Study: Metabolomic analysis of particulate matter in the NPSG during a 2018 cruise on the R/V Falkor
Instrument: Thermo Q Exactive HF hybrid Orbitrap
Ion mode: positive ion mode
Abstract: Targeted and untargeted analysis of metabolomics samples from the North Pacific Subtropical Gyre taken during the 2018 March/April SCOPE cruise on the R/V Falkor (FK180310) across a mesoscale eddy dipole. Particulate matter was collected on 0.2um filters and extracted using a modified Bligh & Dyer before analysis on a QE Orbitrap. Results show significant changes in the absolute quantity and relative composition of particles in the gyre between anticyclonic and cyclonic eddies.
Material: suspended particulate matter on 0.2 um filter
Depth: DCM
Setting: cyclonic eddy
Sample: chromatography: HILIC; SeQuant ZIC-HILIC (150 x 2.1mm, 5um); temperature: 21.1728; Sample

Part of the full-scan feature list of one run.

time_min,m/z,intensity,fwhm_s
1.20,259.154,4.7e4,9
1.22,285.030,7.0e4,71
1.22,85.077,5.8e4,9
1.22,203.184,5.2e4,8
1.23,271.190,7.0e4,96
1.23,341.104,6.8e4,61
1.25,110.097,4.8e4,32
1.26,105.045,5.8e4,4
1.26,339.179,5.6e4,12
1.26,317.160,5.2e4,7
1.28,424.254,6.7e4,24
1.28,118.123,6.1e4,69
1.28,321.211,6.1e4,11
1.28,345.191,4.9e4,6
1.29,289.165,6.7e4,58
1.29,315.142,5.9e4,76
1.29,160.097,5.9e4,20
1.29,194.085,5.8e4,18
1.29,214.108,5.5e4,11
1.29,290.269,5.4e4,28
1.29,218.103,4.9e4,14
1.31,337.206,7.0e4,70
1.31,385.221,6.4e4,85
1.31,221.154,5.1e4,7
1.31,140.079,4.6e4,14
1.32,294.155,6.5e4,53
1.32,402.249,6.3e4,103
1.32,292.212,5.8e4,17
1.34,152.082,7.3e4,129
1.34,240.123,6.8e4,91
1.34,96.089,5.6e4,36
1.34,310.186,5.6e4,37
1.34,164.107,5.5e4,23
1.34,205.123,5.2e4,5
1.36,157.086,1.9e5,111
1.36,319.195,5.9e4,59
1.36,293.136,5.7e4,12
1.36,140.143,5.2e4,16
1.37,388.233,7.0e4,58
1.37,103.087,6.9e4,32
